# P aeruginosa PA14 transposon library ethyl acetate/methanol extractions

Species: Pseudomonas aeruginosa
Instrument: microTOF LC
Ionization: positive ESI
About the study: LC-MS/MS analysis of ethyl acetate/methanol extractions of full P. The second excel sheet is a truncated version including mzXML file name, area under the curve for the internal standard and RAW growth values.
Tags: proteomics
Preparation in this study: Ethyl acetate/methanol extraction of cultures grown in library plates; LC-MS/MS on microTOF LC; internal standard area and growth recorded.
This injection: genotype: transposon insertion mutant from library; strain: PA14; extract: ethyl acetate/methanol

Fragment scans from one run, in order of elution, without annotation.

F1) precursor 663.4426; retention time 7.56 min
663.4485:9 608.3957:10 607.3848:37 553.3376:6 552.3292:24 551.3245:80 497.2667:4 496.2634:29 495.2627:100 453.7635:5 440.2080:9 439.2007:44 384.1434:11 383.1358:36 327.0764:9 307.1117:4

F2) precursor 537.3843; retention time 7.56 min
537.3881:100 535.4899:6 408.9015:4 369.2101:8

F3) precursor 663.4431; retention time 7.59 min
608.3881:10 607.3907:26 553.3308:10 552.3309:42 551.3267:79 497.2718:12 496.2655:26 495.2638:100 441.2147:5 440.2050:17 439.1978:62 384.1462:5 383.1431:21 327.0807:9

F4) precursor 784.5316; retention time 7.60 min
607.3911:12 551.3250:9 495.2635:5 124.0863:14 123.0934:23 122.0954:100

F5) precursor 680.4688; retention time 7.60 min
680.4771:6 678.4151:8 677.4215:24 664.4702:4 663.4568:11 610.3930:7 608.3973:41 607.3884:54 553.2959:10 552.3262:23 551.3255:77 497.2718:13 497.0444:6 496.2727:42 495.2651:100 492.7862:5 457.2870:6 440.2010:22 439.1996:43 386.6814:7 383.1457:26 364.1691:11 248.1989:10 185.1301:10

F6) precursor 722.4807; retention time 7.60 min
686.4426:15 685.6835:6 685.4257:100 665.4745:5 664.4660:13 663.4629:19 609.3856:8 608.3904:35 607.3842:72 578.5213:6 553.3513:4 552.3304:17 551.3244:42 497.2616:9 496.2568:16 495.4115:6 495.2617:58 440.2176:7 439.1980:38 425.0799:5 383.1377:12 327.0770:7 307.1054:6

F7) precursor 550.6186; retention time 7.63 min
547.4095:15 510.2498:21 506.3553:18 494.3503:36 475.8617:20 434.9953:30 313.1684:13 299.3484:30 298.3517:100 296.3419:45 266.2199:23 144.0154:13

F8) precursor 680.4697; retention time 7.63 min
678.9392:8 677.4163:13 667.4329:14 664.4593:22 663.7750:5 663.4487:23 609.3771:7 608.3868:42 607.3918:98 553.3329:7 552.3376:41 551.3259:66 497.2679:16 496.2747:24 495.2717:100 493.1605:6 490.4182:9 442.2038:7 441.1455:6 440.2057:16 439.2036:56 384.1387:8 383.1466:28 341.9208:9 327.1043:7

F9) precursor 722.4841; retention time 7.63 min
719.4748:4 686.4369:13 685.4360:100 665.4419:5 664.4529:11 663.4572:18 609.3972:6 608.3925:14 607.3956:59 578.5239:6 577.5546:4 573.8115:8 552.3421:21 551.3302:50 496.2747:30 495.2645:52 440.2014:12 439.2054:31 383.1370:6 189.1595:7

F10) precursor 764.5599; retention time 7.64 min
727.3954:8 726.3867:9 725.3677:20 663.4374:13 607.4073:10 551.3242:5 498.2553:13 495.2569:12 108.0760:12 103.1245:15 102.1278:100

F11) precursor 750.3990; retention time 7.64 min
712.3815:11 711.6145:7 711.3759:67 710.3870:51 709.3809:100 695.3735:12 694.3555:7 693.3428:17 685.4874:5 671.6552:7 534.2835:7 489.1909:10 487.1911:7 413.1938:9 388.2013:9 299.0507:10 251.0804:7 88.1088:13

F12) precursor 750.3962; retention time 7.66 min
713.3601:6 712.3730:10 711.3824:52 710.3802:43 709.3821:100 708.4366:4 696.3502:4 694.3533:7 693.3387:7 685.4340:6 655.2922:7 653.3378:8 632.4321:4 631.4302:4 488.1818:4 447.1626:5 407.1899:4 317.0941:5 315.0543:6 270.1021:4 227.1266:7 88.1105:17

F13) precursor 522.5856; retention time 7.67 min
334.1269:44 322.1422:39 320.1319:47 270.3206:100

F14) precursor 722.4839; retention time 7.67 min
722.4875:6 688.7929:6 686.4233:13 685.4360:100 676.4196:5 664.4540:7 663.4476:16 608.4011:6 607.3971:23 577.4957:7 552.3264:14 551.3315:21 496.2598:11 495.2664:31 439.2118:11 383.1432:10 282.2622:4

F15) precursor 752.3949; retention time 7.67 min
713.3953:12 712.3780:32 711.3764:65 710.3760:44 709.3781:100 696.3414:7 695.3479:9 694.3360:12 693.3608:11 692.4781:4 686.4261:4 685.4334:14 656.4112:6 655.3435:5 638.2964:5 631.4092:8 572.2690:6 315.0429:4 94.0607:4 88.1098:13

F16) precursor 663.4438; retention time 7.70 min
663.4437:9 661.4677:4 608.3947:6 607.3870:16 552.3314:21 551.3275:78 538.0464:4 496.2737:18 495.2621:100 440.2052:14 439.2021:63 383.8901:4 383.1367:39 327.0736:7 251.0480:10 223.1006:5

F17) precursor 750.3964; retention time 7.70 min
712.3834:13 711.3769:63 710.3861:52 709.3808:100 695.3572:8 693.3445:16 685.4283:7 653.3292:5 375.1753:5 333.0622:7 269.0977:4 88.1088:22 86.0943:7

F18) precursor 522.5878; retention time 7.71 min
522.5953:100 519.3696:1 455.3005:2 421.2132:2 366.1922:2 352.8019:2 322.1197:2 320.1322:2 299.3480:2 298.3495:7 295.1281:2 271.3400:2 270.3135:11 270.1804:2 268.1261:2 236.0310:2 226.2439:2

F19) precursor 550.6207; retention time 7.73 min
550.6285:100 548.6163:1 299.3517:2 298.3481:11 296.3302:1

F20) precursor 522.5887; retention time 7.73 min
465.3804:11 299.3450:19 298.3428:40 296.3343:13 288.1944:10 271.3297:20 270.3192:100 181.8414:13

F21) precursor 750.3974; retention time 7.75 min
713.3842:5 712.3915:9 711.3823:68 710.3762:22 709.3829:100 693.3889:12 686.4380:5 655.6130:6 651.4252:7 631.4537:4 618.5172:10 617.5031:7 583.2557:6 582.2844:10 581.2870:5 547.2980:5 545.4207:5 540.2377:6 534.2836:5 523.1886:7 487.1912:7 441.2795:7 312.0528:5 288.2052:8 287.1890:6 235.1216:6 217.1057:8 88.1066:18

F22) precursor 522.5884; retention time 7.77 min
520.8777:9 519.3613:11 368.1349:9 347.2098:7 332.1501:7 322.9102:10 320.1556:7 299.3541:13 298.3483:52 291.1018:7 272.3073:9 271.3024:21 270.3150:100 254.0790:10 204.1014:8 158.1535:8 71.0792:9

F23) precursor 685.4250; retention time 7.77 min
685.4313:100 683.4551:10 681.6037:7 617.5143:5 609.3414:7 552.3199:12 551.3271:9 529.2568:6 495.2722:6 457.3575:5 440.2043:6 385.1557:5 379.0380:5 373.1663:5 336.1583:5 332.7893:7 284.2691:5 263.2125:8 260.1648:8

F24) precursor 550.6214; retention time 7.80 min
550.6268:100 548.6187:1 313.1799:3 299.3502:2 298.3471:12 296.3317:1

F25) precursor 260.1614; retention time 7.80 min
260.1640:100 258.1854:5 212.1560:4 200.1048:6 188.0754:16 187.1046:5 179.1179:5 176.0600:5 175.0603:40 174.0612:6 162.0567:7 159.0683:4 148.0745:4 146.0654:6 144.0763:6

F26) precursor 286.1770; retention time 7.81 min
284.3250:33 284.2040:16 240.2310:14 216.1014:9 203.1004:10 200.0687:16 199.0962:13 198.0901:23 197.0866:8 188.0705:33 187.0535:15 186.0549:100 184.0827:10 176.0569:10 175.0637:62 174.0560:13 165.1712:10 160.0747:12 159.0650:13 158.0591:27 157.0968:17 153.9411:12 146.0633:17

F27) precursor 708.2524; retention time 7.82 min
708.2534:7 687.2357:5 686.2310:4 685.2381:11 671.2142:6 670.2304:12 669.2295:40 668.2381:28 667.2346:100 653.2028:10 652.2139:11 651.2090:7 595.1165:4 435.1126:5 433.1140:11 417.1143:5 415.0998:5 409.0801:4 385.0757:4 333.0523:4 319.0360:6 317.0361:7 299.0291:6

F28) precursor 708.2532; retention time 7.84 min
671.2147:6 670.2321:11 669.2289:57 668.2374:27 667.2340:100 653.2027:6 652.1875:5 651.2027:14 635.1767:7 611.1785:5 597.1308:4 445.0313:6 433.1223:9 423.0463:5 399.0788:6 383.0902:4 335.0554:8 333.0604:6 318.0423:5 317.0491:9 302.9981:5 299.0226:12 173.1290:8 121.9602:4

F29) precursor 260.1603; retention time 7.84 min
260.1636:100 245.1162:6 200.1047:6 188.0735:9 186.0559:15 176.0647:7 175.0614:46 174.0191:4 158.0569:5 148.0697:8 147.0679:7 130.0660:7 117.0618:6

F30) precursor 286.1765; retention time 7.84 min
284.3221:17 269.1184:18 242.1513:19 228.1268:26 201.0797:16 200.1159:22 198.0901:17 189.1080:22 188.0735:40 187.0569:37 186.0567:60 176.0769:23 175.0656:100 174.0444:16 172.0738:28 146.0568:70

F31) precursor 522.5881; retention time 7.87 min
520.3701:10 519.9467:8 482.3787:10 457.3177:14 367.1159:11 304.9779:16 300.3537:10 299.3445:19 298.7430:11 298.3511:100 296.3351:13 271.3164:8 270.3212:61 268.3047:13 260.1815:15 164.0271:13

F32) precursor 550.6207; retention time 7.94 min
550.6279:100 299.3520:2 298.3476:10 296.3290:1

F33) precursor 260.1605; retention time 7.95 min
260.1629:100 258.1842:6 241.1406:7 214.1287:9 201.1068:7 188.0793:6 186.0554:7 176.0691:12 175.1392:10 175.0636:23 172.0738:6 159.0700:15 147.0910:7 146.0541:8

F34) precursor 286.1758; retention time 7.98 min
286.1800:100 284.3166:3 284.2044:6 271.1933:6 241.2500:6 226.1579:5 214.0919:14 201.0801:11 200.0744:15 199.1145:6 188.0652:8 187.0586:6 186.0521:62 185.0702:8 183.0725:5 177.0258:5 176.0733:10 175.0675:12 174.0447:6 172.0742:6 159.0645:8 158.0572:4 148.0592:7 147.0682:7 146.0573:6 116.0367:4

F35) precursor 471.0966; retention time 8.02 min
469.3308:11 469.2240:6 468.3954:7 441.6807:12 427.2920:7 370.3267:8 288.1788:9 288.0295:7 287.1793:4 184.8966:8 172.1134:100 128.1397:8 116.0546:27 104.9708:9

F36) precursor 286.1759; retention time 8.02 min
267.2814:9 260.1805:10 256.9008:8 240.2410:8 227.0981:9 214.0823:14 202.0844:10 200.0656:14 196.0679:14 189.0716:10 188.0711:56 187.0561:9 186.0553:80 176.0731:10 175.0616:100 168.0839:8 159.0693:13 147.0640:12 146.0589:24 144.0382:13

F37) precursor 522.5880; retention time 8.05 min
520.8424:11 520.3557:9 519.9648:10 519.7608:8 484.3520:16 476.4307:15 300.3520:11 298.3352:10 296.3253:14 270.3117:100 255.2480:15 226.9441:11 156.9529:14

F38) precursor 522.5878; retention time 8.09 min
522.5934:100 519.4319:6 519.3157:5 518.3719:4 481.3822:3 464.8151:5 433.2540:3 393.3914:3 385.1917:3 353.0168:3 320.1430:3 299.3440:3 298.3471:15 296.3113:6 270.3248:7 268.3344:3

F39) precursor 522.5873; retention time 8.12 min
522.5933:100 520.6671:4 519.2281:4 480.4034:2 474.3870:3 320.9530:3 298.3478:6 288.1890:4 271.3192:3 270.3113:13 269.2957:3 258.1480:3

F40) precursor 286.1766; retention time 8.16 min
286.1779:100 284.3121:6 284.1606:5 240.1714:9 227.1265:6 226.1381:6 212.0629:7 200.0724:8 199.0959:7 196.0765:9 189.0764:10 188.0676:11 187.0607:8 186.0526:53 184.0738:7 175.0605:34 174.0526:15 171.0718:6 168.1084:6 146.0569:14

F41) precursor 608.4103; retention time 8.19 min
608.4193:100 605.4194:2 593.3817:2 566.2883:3 565.2809:2 475.3191:3 436.1923:3 384.9550:3 335.0719:3 334.0692:2 284.0861:3

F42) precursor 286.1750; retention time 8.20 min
284.3362:17 248.9033:16 244.1296:18 203.0825:16 200.0779:14 199.0964:17 188.0767:22 187.0549:57 186.0520:100 175.0589:60 174.0603:14 171.0638:18 170.0566:15 167.0691:17 166.0655:22 161.0441:14 159.0684:18 147.0580:50 146.0572:22 142.0713:15

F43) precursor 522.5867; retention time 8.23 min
522.5938:100 520.4646:3 519.4471:5 503.4182:3 479.3990:4 474.1659:3 466.0809:3 341.2016:4 298.3546:10 282.3159:3 270.3073:14 268.2930:4 195.1051:4 185.1306:5

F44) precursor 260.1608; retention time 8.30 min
260.1632:100 258.1523:10 212.1087:14 204.1092:6 187.0670:9 186.0604:13 176.0587:8 175.0610:54 162.0560:5 159.0596:17 147.0743:4 146.0579:24 142.0706:5 133.0631:7 128.0020:7

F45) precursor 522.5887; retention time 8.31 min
522.5923:100 519.3525:9 405.2101:6 325.9621:9 301.1967:7 299.3523:7 298.3490:12 270.3108:6 255.2370:5 219.1849:5

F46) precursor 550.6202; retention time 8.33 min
550.6263:100 548.6142:1 299.3466:2 298.3460:13 296.3302:1

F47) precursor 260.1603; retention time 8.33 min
258.1579:13 242.1506:10 215.0899:14 188.0711:27 187.0603:13 186.0823:16 176.0678:15 176.0086:12 175.0619:100 174.0606:9 163.0394:12 162.0561:12 159.0677:10 158.0644:12 148.0630:13 147.0658:23 146.0549:32 144.0452:15

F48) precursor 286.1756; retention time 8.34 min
286.1773:100 284.3427:7 272.1165:8 242.1109:7 240.2400:7 239.1249:8 202.0894:14 201.0857:5 189.0655:5 188.0770:28 187.0563:8 186.0515:78 176.0634:6 175.0583:55 174.0522:8 172.0733:8 159.0709:15 147.0421:10 146.0604:6

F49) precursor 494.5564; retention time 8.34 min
492.4362:51 492.3314:59 358.3053:54 299.3358:92 298.3441:95 271.6960:100 271.3284:59 271.0660:57 270.3173:100 269.3058:57 268.3026:89 172.1151:78

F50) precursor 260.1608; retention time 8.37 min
260.1645:100 258.1731:6 228.0781:4 214.1282:6 201.0791:6 189.0600:7 188.0720:34 186.0620:8 183.0630:7 178.0781:5 176.0594:6 175.0596:51 174.0523:7 162.0480:5 159.0679:14 148.0663:8 147.0675:16 143.0677:6 131.0635:7

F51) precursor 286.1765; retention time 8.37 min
286.1784:100 284.3218:6 269.1699:6 258.2297:7 257.0940:9 240.2302:8 225.1515:7 214.0909:8 213.8950:6 202.0927:7 201.0732:15 200.0681:18 198.0985:6 188.0708:20 187.0516:10 186.0523:50 185.0796:7 184.0783:26 176.0629:7 175.0603:31 174.0523:10 159.0671:17 147.0644:7 146.0547:15 129.0499:7 120.9623:13 105.1272:6
